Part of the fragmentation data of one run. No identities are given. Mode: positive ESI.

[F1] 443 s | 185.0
128.0 31
134.0 100
134.9 31
161.1 31
164.0 37
165.0 39
167.0 43
173.5 35
176.0 38
185.0 33

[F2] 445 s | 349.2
213.1 24
290.9 26
294.7 25
298.9 26
309.9 28
321.6 26
322.9 28
338.9 24
342.2 25
349.2 100

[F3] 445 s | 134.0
116.9 100
121.1 96
126.5 45
134.0 75

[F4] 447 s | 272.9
141.0 39
192.9 38
198.9 37
232.9 64
235.0 100
245.9 40
252.9 42
256.1 39
260.9 36
269.9 58

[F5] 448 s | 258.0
97.1 30
103.1 32
163.5 29
193.9 30
213.9 33
216.9 56
234.9 38
234.9 100
235.9 29
237.0 28

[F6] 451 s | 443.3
250.9 45
324.9 42
342.9 42
358.9 46
360.2 53
375.0 45
402.0 44
404.2 50
424.2 54
443.3 100

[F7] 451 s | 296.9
158.9 100
194.9 45
214.9 92
233.9 46
244.4 43
250.9 55
258.9 61
260.9 44
269.9 54
280.9 41

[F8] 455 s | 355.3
186.0 34
250.9 36
254.4 38
287.0 36
288.9 40
330.4 43
335.9 36
340.9 39
353.2 34
355.3 100

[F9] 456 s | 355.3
109.1 71
248.9 40
290.9 57
301.4 50
307.9 47
317.9 50
320.9 49
323.9 50
333.9 42
355.3 100

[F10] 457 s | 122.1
105.1 34
106.1 35
107.1 34
120.0 100
122.0 32
122.1 38

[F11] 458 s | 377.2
95.0 12
246.1 11
273.9 10
279.2 11
289.0 11
320.9 10
334.9 15
355.1 15
355.2 11
377.2 100

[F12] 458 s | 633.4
366.8 30
424.2 32
434.2 30
457.8 28
530.1 38
553.5 33
566.7 27
567.8 28
588.7 34
633.4 100

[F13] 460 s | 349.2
219.4 26
261.9 23
286.6 24
307.4 24
309.9 22
320.9 30
321.4 24
329.9 41
349.2 27
349.2 100

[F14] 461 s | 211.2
126.0 49
157.9 100
167.5 53
176.0 75
177.0 50
185.5 47
189.6 50
194.9 82
202.1 51
208.9 51

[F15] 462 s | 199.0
107.0 62
107.0 89
117.0 100
123.6 61
139.0 71
139.0 66
157.0 97
166.9 63
174.5 66
175.0 77

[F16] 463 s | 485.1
304.4 40
365.4 48
392.4 34
446.9 40
447.9 42
459.6 33
464.9 53
466.9 33
482.9 35
485.1 100

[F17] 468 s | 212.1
134.0 55
135.0 62
158.9 58
175.9 56
185.0 50
191.9 60
194.0 100
194.9 56
196.5 57
201.0 53

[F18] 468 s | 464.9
228.2 90
298.9 75
342.9 86
353.9 85
387.9 92
401.2 92
415.9 92
433.4 100
434.9 76
449.5 98

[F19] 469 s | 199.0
107.0 48
136.9 46
139.0 100
157.0 87
158.0 68
170.0 52
175.0 94
176.0 100
185.0 53
199.0 47

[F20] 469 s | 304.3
246.4 41
246.4 42
263.9 45
268.1 53
271.4 53
275.1 48
281.9 69
290.9 44
294.6 44
304.3 100

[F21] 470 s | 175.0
95.8 41
107.0 45
111.0 48
134.0 42
141.1 48
153.0 48
157.0 100
158.0 41
174.9 43
175.0 72

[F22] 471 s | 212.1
126.0 85
149.9 84
164.9 100
167.0 79
173.9 79
193.1 82
194.0 94
200.6 85
200.9 87
202.1 87

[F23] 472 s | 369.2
205.8 8
251.9 8
302.9 8
302.9 7
326.0 9
329.9 12
330.9 7
335.5 8
337.9 8
369.2 100

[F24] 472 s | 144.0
104.0 43
118.1 45
122.0 36
128.4 44
132.0 100
133.1 20
138.7 12
138.9 17

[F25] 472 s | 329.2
193.9 54
219.1 56
261.9 54
270.9 52
285.3 68
290.2 70
295.6 52
297.9 71
299.9 100
327.4 86

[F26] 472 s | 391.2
205.0 37
215.1 41
235.9 45
301.9 40
329.9 46
332.9 49
333.9 33
368.9 33
389.4 39
391.2 100

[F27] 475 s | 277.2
183.0 61
183.9 67
216.9 100
235.0 71
241.0 66
248.1 65
258.0 66
263.1 65
277.2 73
277.2 91

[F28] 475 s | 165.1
107.1 37
110.1 35
126.0 34
127.0 38
144.0 100
149.1 31
155.0 43
155.0 35
156.1 41
163.1 78

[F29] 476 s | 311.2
144.4 17
171.0 14
177.2 16
245.1 14
286.2 18
293.2 84
302.2 14
309.1 27
309.2 13
311.2 100

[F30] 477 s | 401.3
184.6 48
215.2 41
223.8 46
269.1 39
311.2 100
312.2 77
329.2 78
354.0 44
361.2 55
394.0 42

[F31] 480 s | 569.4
389.4 48
455.8 46
464.8 43
467.8 100
468.8 40
498.1 45
506.8 41
522.8 81
550.8 44
567.4 46

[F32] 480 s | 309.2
120.1 19
131.4 19
149.0 18
151.1 18
269.9 18
273.4 22
274.9 19
291.2 37
292.2 28
309.2 100

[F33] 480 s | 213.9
131.3 13
165.1 15
174.1 15
174.6 15
182.0 15
182.9 14
183.1 16
192.1 43
192.6 21
201.1 100

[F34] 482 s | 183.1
115.0 48
117.0 43
134.0 64
134.9 54
136.0 57
143.0 88
144.0 100
153.0 59
161.1 44
165.1 48

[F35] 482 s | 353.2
239.0 50
290.9 46
301.5 61
309.3 51
317.3 46
319.9 45
320.4 45
332.1 55
341.2 44
353.2 100

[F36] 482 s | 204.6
157.9 28
165.1 27
176.1 30
183.1 100
192.1 49
194.1 25
201.1 82
201.3 29
201.6 93
203.1 27

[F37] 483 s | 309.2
165.1 4
199.1 3
212.4 4
217.5 3
270.3 3
273.2 3
291.2 12
298.2 3
299.9 6
309.2 100

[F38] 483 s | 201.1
151.0 22
164.1 24
165.0 23
165.0 23
166.1 21
174.1 23
192.1 35
195.5 21
200.9 22
201.1 100

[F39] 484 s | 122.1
106.1 34
107.1 66
122.1 100

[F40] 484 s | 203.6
152.1 50
167.0 48
175.0 50
187.1 50
189.0 66
189.1 47
192.1 79
192.9 50
200.9 44
201.1 100

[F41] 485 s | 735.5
468.9 34
478.7 34
566.7 40
576.3 36
604.8 33
649.0 47
652.7 33
662.7 33
735.4 44
735.5 100

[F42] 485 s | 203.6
101.0 47
150.6 53
157.1 48
164.5 42
168.0 42
169.6 45
171.5 55
182.9 49
184.0 53
192.1 100

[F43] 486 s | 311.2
171.0 46
254.9 46
270.9 38
283.6 39
286.9 39
291.9 38
293.4 39
309.1 100
309.2 45
311.2 56

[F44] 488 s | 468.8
137.0 61
180.9 49
284.4 41
311.2 47
321.4 43
385.3 47
389.3 43
440.3 45
446.8 100
447.9 46

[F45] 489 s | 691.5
461.5 45
485.1 35
558.8 36
590.7 33
592.7 39
605.4 39
646.8 44
652.7 35
688.6 33
691.5 100

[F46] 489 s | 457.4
295.2 21
309.8 22
359.9 24
373.2 21
388.5 21
391.6 21
394.8 21
422.8 25
451.8 27
457.3 100

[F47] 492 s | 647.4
262.0 35
333.9 26
340.4 27
391.9 25
487.2 29
550.5 31
550.7 32
586.8 48
628.8 26
647.4 100

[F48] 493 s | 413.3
164.0 27
180.0 30
214.9 30
268.0 30
300.2 27
305.2 29
311.9 34
370.9 40
413.3 54
413.3 100

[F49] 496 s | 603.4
305.2 37
384.9 32
400.3 35
411.8 32
464.3 32
527.8 44
542.9 37
554.8 34
583.9 43
603.4 100

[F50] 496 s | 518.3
169.0 64
181.1 58
246.0 63
364.0 69
429.5 66
450.1 69
459.0 61
465.7 60
480.5 85
518.3 100

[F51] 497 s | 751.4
243.9 26
303.7 20
467.6 35
616.7 20
628.7 20
667.4 20
690.0 25
692.2 21
751.4 100
751.5 38

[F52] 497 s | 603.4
389.9 23
478.2 24
492.8 23
502.8 26
515.3 25
539.8 26
558.4 24
566.7 29
568.2 42
603.4 100

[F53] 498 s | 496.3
148.1 88
334.9 74
360.9 84
431.3 74
434.8 90
437.0 100
446.9 72
461.0 97
494.6 76
496.3 100

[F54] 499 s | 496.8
290.8 79
340.9 95
375.2 92
430.8 74
439.3 90
448.3 74
448.8 85
454.8 73
487.1 100
496.8 76

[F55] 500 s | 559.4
316.9 68
362.9 39
464.5 56
496.1 49
498.8 42
516.8 44
517.3 43
523.1 46
539.8 57
559.4 100

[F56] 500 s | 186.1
118.9 69
127.0 60
134.9 100
142.0 65
145.9 100
163.6 60
164.5 71
173.5 82
177.0 62
186.1 58

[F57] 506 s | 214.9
100.1 79
128.1 82
157.0 96
183.9 86
192.1 81
195.9 77
200.9 96
201.9 96
203.1 82
210.0 100

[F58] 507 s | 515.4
284.4 22
369.9 17
417.2 15
425.4 16
446.8 20
470.3 17
478.8 19
488.1 24
515.3 19
515.4 100

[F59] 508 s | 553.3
343.2 26
424.8 34
445.8 33
468.8 29
474.2 29
489.8 32
497.1 34
551.4 28
553.3 100
553.5 33

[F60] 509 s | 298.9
140.9 58
214.9 60
221.1 59
232.9 100
250.8 65
251.0 65
265.6 55
266.9 53
269.6 58
297.1 57

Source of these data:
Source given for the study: Montastraea annularis
MS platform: maXis
Method: maXis
Title: M annularis microbial community isolates
Repository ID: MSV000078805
